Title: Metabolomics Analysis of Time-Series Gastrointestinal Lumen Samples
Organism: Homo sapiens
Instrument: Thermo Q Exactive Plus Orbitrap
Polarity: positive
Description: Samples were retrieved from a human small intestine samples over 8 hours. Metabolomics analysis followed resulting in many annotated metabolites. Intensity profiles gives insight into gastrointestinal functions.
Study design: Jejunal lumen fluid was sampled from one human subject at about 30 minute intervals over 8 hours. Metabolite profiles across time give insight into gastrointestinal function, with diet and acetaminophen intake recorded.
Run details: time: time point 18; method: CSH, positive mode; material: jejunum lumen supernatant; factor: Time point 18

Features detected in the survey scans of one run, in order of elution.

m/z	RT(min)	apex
160.015	11.98	1.8e5
430.245	11.98	1.7e5
258.151	11.99	1.6e5
666.838	11.99	1.3e5
228.234	11.99	1.2e5
130.132	11.99	9.7e4
130.162	12.01	2.8e5
252.047	12.01	1.7e5
214.109	12.01	3.3e5
128.954	12.01	1.3e5
152.144	12.01	1.3e5
158.064	12.01	1.3e5
217.099	12.01	1.2e5
130.154	12.01	1.2e5
238.069	12.01	1.2e5
336.252	12.03	3.3e5
302.142	12.03	1.3e5
274.882	12.03	1.3e5
413.375	12.03	1.2e5
480.842	12.04	1.7e5
530.863	12.04	2.5e5
752.731	12.04	2.0e5
764.577	12.04	1.0e5
369.353	12.05	5.0e5
214.068	12.05	2.3e5
757.686	12.05	2.3e5
187.058	12.05	1.9e5
469.331	12.05	1.3e5
214.058	12.05	1.3e5
135.102	12.06	4.5e5
284.279	12.06	1.3e5
342.313	12.06	1.0e5
449.156	12.07	1.3e5
343.333	12.08	2.7e5
214.113	12.09	2.1e5
458.422	12.09	1.9e5
760.828	12.09	1.8e5
159.027	12.09	1.4e5
215.152	12.09	1.1e5
192.139	12.09	2.1e5
200.193	12.09	1.9e5
400.829	12.09	1.6e5
214.071	12.10	3.8e5
188.055	12.11	5.3e5
130.154	12.11	1.3e5
381.300	12.11	1.2e5
223.218	12.11	1.0e5
225.197	12.12	2.6e5
138.128	12.12	1.7e5
462.875	12.12	1.2e5
304.262	12.12	1.8e5
480.842	12.12	1.5e5
226.218	12.13	2.9e5
213.229	12.15	2.3e5
214.958	12.16	2.3e5
278.249	12.16	1.7e5
451.363	12.16	1.4e5
284.994	12.16	1.2e5
478.431	12.17	1.5e5
214.109	12.18	3.3e5
339.346	12.18	2.4e5
312.255	12.18	1.6e5
256.264	12.18	1.4e5
258.128	12.18	1.3e5
159.027	12.18	1.3e5
391.309	12.18	1.0e5
466.381	12.19	1.6e5
268.228	12.19	1.6e5
362.019	12.19	1.3e5
457.438	12.19	1.2e5
536.804	12.19	1.2e5
228.234	12.20	1.4e5
229.110	12.20	1.2e5
279.233	12.20	1.2e5
297.263	12.21	3.2e5
142.123	12.21	1.3e5
238.069	12.21	1.4e5
237.077	12.22	2.5e5
448.352	12.22	2.0e5
130.154	12.22	1.4e5
228.197	12.22	1.4e5
357.349	12.22	1.1e5
257.169	12.23	1.6e5
214.144	12.24	5.0e5
259.148	12.24	3.8e5
198.197	12.24	1.6e5
425.448	12.24	1.5e5
122.097	12.24	1.4e5
419.317	12.24	1.4e5
156.139	12.24	1.3e5
385.381	12.24	5.8e5
142.004	12.24	4.4e5
298.275	12.24	3.3e5
391.316	12.24	2.0e5
121.029	12.24	1.8e5
159.027	12.25	2.1e5
126.111	12.25	1.2e5
232.115	12.26	1.1e5
209.202	12.26	3.2e5
548.469	12.26	2.5e5
391.256	12.26	1.9e5
372.048	12.26	1.5e5
314.270	12.26	1.4e5
359.328	12.26	1.4e5
412.855	12.27	2.2e5
366.375	12.27	2.0e5
170.118	12.27	1.7e5
472.438	12.27	1.6e5
297.291	12.28	3.9e5
130.187	12.28	1.1e5
195.187	12.29	3.5e5
213.192	12.29	2.1e5
206.895	12.29	1.8e5
158.020	12.29	1.5e5
208.892	12.29	1.3e5
401.375	12.29	2.4e5
256.047	12.29	1.5e5
304.060	12.29	1.3e5
538.801	12.29	1.2e5
402.826	12.29	1.2e5
214.057	12.29	1.1e5
450.359	12.30	4.2e5
415.391	12.30	2.2e5
588.822	12.30	1.5e5
304.179	12.30	1.3e5
284.296	12.30	1.3e5
470.814	12.30	1.2e5
274.882	12.30	1.1e5
167.035	12.31	2.1e5
468.816	12.31	1.3e5
397.380	12.32	5.3e5
252.233	12.32	1.7e5
478.431	12.32	1.4e5
302.199	12.32	1.3e5
191.071	12.32	1.2e5
212.075	12.32	4.9e5
172.207	12.32	4.3e5
515.426	12.33	1.3e5
187.127	12.33	1.1e5
158.064	12.33	1.1e5
252.047	12.33	1.0e5
315.211	12.34	4.8e5
186.222	12.34	3.0e5
214.113	12.34	2.2e5
386.384	12.34	1.7e5
506.422	12.34	1.6e5
263.238	12.34	1.5e5
196.120	12.34	1.2e5
281.268	12.34	3.0e5
367.337	12.34	2.5e5
172.134	12.34	1.7e5
200.193	12.34	1.6e5
292.228	12.34	1.5e5
291.244	12.35	2.8e5
478.845	12.35	2.7e5
310.239	12.35	2.2e5
254.249	12.35	2.2e5
243.943	12.35	1.9e5
196.181	12.35	1.7e5
399.360	12.35	1.4e5
750.796	12.35	1.2e5
501.410	12.36	2.2e5
142.160	12.36	1.5e5
413.375	12.36	1.4e5
198.197	12.36	1.4e5
294.244	12.37	3.4e5
283.284	12.37	3.3e5
198.178	12.37	2.9e5
214.065	12.37	1.8e5
354.313	12.37	1.2e5
140.127	12.38	1.2e5
1072.021	12.39	3.0e5
220.052	12.39	1.6e5
130.133	12.39	1.2e5
1101.073	12.40	2.5e5
180.103	12.40	1.4e5
462.875	12.40	1.3e5
663.457	12.40	1.3e5
142.004	12.42	4.3e5
196.181	12.42	1.6e5
201.059	12.42	1.1e5
241.174	12.43	6.2e5
284.911	12.43	2.0e5
285.291	12.43	1.4e5
228.197	12.43	1.0e5
218.085	12.43	2.8e5
213.192	12.43	2.3e5
130.154	12.43	1.4e5
343.333	12.44	2.2e5
481.255	12.45	1.6e5
478.431	12.45	1.4e5
130.162	12.46	4.1e5
598.850	12.46	3.8e5
384.368	12.46	2.3e5
280.164	12.46	1.4e5
142.004	12.47	4.1e5
237.077	12.47	2.4e5
159.027	12.47	1.7e5
258.128	12.47	1.4e5
288.923	12.47	1.2e5
400.400	12.47	1.2e5
342.313	12.47	1.0e5
209.081	12.47	9.7e4
213.229	12.47	1.9e5
480.842	12.47	1.8e5
394.295	12.47	1.6e5
287.180	12.47	1.6e5
240.229	12.47	1.1e5
532.860	12.48	1.1e5
399.396	12.49	3.9e5
422.884	12.49	3.3e5
214.068	12.49	2.3e5
410.858	12.49	3.3e5
198.178	12.49	2.7e5
284.911	12.49	2.4e5
159.027	12.49	1.8e5
398.384	12.49	1.4e5
216.082	12.49	1.4e5
140.998	12.49	1.4e5
538.801	12.49	1.2e5
534.454	12.50	4.5e5
142.004	12.50	3.7e5
342.870	12.50	2.2e5
130.154	12.50	1.6e5
425.448	12.50	1.4e5
238.069	12.50	1.3e5
158.021	12.51	1.2e5
215.036	12.51	1.1e5
218.921	12.52	3.8e5
458.422	12.52	2.0e5
160.015	12.52	1.9e5
211.194	12.52	5.6e5
283.276	12.52	5.2e5
391.316	12.52	1.5e5
381.300	12.52	1.3e5
142.004	12.53	3.7e5
130.187	12.53	1.3e5
158.191	12.54	2.6e5
352.247	12.54	1.9e5
443.422	12.54	1.7e5
469.331	12.54	1.3e5
183.195	12.54	1.2e5
488.874	12.55	5.6e5
123.099	12.55	1.6e5
132.139	12.55	1.2e5
197.168	12.55	1.2e5
301.149	12.55	1.1e5
123.102	12.55	1.0e5
214.957	12.56	2.0e5
344.867	12.56	1.7e5
614.821	12.56	1.5e5
535.457	12.56	1.5e5
142.004	12.56	4.9e5
200.075	12.56	4.4e5
214.119	12.56	1.7e5
158.020	12.56	1.5e5
161.007	12.57	1.8e5
209.081	12.57	1.2e5
342.312	12.57	1.1e5
181.171	12.58	2.2e5
734.825	12.58	1.6e5
124.113	12.58	9.8e4
336.252	12.59	3.2e5
624.850	12.59	2.5e5
548.830	12.59	2.4e5
354.896	12.59	2.3e5
229.110	12.59	1.7e5
155.155	12.59	1.7e5
558.859	12.59	1.5e5
334.237	12.59	1.3e5
284.296	12.59	1.2e5
549.473	12.59	1.2e5
232.115	12.59	1.1e5
369.351	12.59	1.8e5
141.139	12.59	1.6e5
140.998	12.59	1.4e5
177.022	12.59	1.3e5
223.218	12.59	1.2e5
462.875	12.59	1.1e5
546.833	12.60	2.4e5
142.160	12.60	1.6e5
301.196	12.61	6.2e5
142.004	12.61	4.3e5
304.262	12.61	2.2e5
252.233	12.61	1.4e5
157.991	12.61	1.1e5
342.193	12.62	1.6e5
666.838	12.62	1.1e5
352.899	12.62	6.1e5
214.145	12.62	6.1e5
198.178	12.62	2.4e5
318.242	12.62	2.4e5
228.233	12.62	1.4e5
166.160	12.62	1.3e5
682.808	12.63	1.9e5
684.806	12.63	1.5e5
196.181	12.64	1.6e5
750.796	12.64	1.5e5
752.794	12.64	1.1e5
196.120	12.64	1.0e5
213.229	12.65	2.1e5
210.059	12.65	1.9e5
480.842	12.65	1.8e5
803.546	12.65	1.7e5
399.360	12.65	1.5e5
252.047	12.65	1.3e5
140.998	12.65	1.1e5
490.871	12.65	2.2e5
449.339	12.66	4.7e5
241.223	12.66	2.4e5
379.918	12.66	1.4e5
217.099	12.66	9.7e4
214.110	12.67	4.6e5
153.139	12.67	4.5e5
556.862	12.67	4.5e5
227.207	12.67	3.6e5
167.155	12.67	2.6e5
214.068	12.67	1.9e5
447.906	12.67	1.5e5
240.229	12.67	9.1e4
692.838	12.68	4.3e5
144.175	12.68	3.3e5
762.823	12.68	1.6e5
694.835	12.68	1.6e5
214.058	12.68	1.1e5
187.127	12.68	9.5e4
760.825	12.68	3.6e5
828.813	12.68	3.0e5
624.850	12.68	2.9e5
786.839	12.68	2.0e5
948.817	12.68	2.0e5
896.802	12.68	1.9e5
854.823	12.68	1.4e5
668.873	12.69	5.8e5
217.105	12.69	5.7e5
178.135	12.69	5.5e5
142.004	12.69	3.9e5
600.885	12.69	2.6e5
791.848	12.69	2.5e5
880.829	12.69	2.4e5
825.842	12.69	2.3e5
757.854	12.69	2.3e5
1016.808	12.69	2.1e5
655.872	12.69	1.8e5
697.852	12.69	1.7e5
812.840	12.69	1.7e5
201.059	12.69	1.6e5
663.859	12.69	1.6e5
922.812	12.69	1.3e5
261.132	12.69	1.1e5
429.242	12.70	5.3e5
1178.780	12.70	4.1e5
173.079	12.70	4.0e5
218.152	12.70	2.4e5
799.834	12.70	2.1e5
194.129	12.70	1.8e5
247.167	12.70	1.4e5
650.856	12.70	1.3e5
718.844	12.70	1.1e5
446.889	12.70	1.1e5
187.058	12.71	5.0e5
258.099	12.71	4.7e5
624.933	12.71	3.7e5
692.921	12.71	3.6e5
760.908	12.71	2.9e5
828.896	12.71	2.7e5
220.168	12.71	1.7e5
214.113	12.71	1.6e5
876.818	12.71	1.5e5
260.095	12.71	1.2e5
242.086	12.71	1.2e5
488.958	12.72	6.4e5
284.995	12.72	6.2e5
420.970	12.72	6.1e5
556.945	12.72	5.1e5
604.867	12.72	2.3e5
160.181	12.72	1.7e5
896.885	12.72	1.7e5
198.957	12.72	6.2e5
264.930	12.72	4.8e5
468.892	12.72	3.5e5
400.905	12.72	3.3e5
536.880	12.72	3.1e5
740.843	12.72	2.6e5
672.856	12.72	2.5e5
332.917	12.72	2.5e5
138.128	12.72	2.3e5
808.832	12.72	1.9e5
156.043	12.72	1.0e5
196.119	12.72	9.6e4
172.207	12.73	5.0e5
258.151	12.73	2.6e5
274.275	12.73	2.0e5
196.179	12.73	1.6e5
135.102	12.74	4.4e5
880.831	12.74	2.0e5
214.064	12.74	1.4e5
1058.792	12.74	9.7e4
140.998	12.74	9.4e4
676.867	12.75	4.4e5
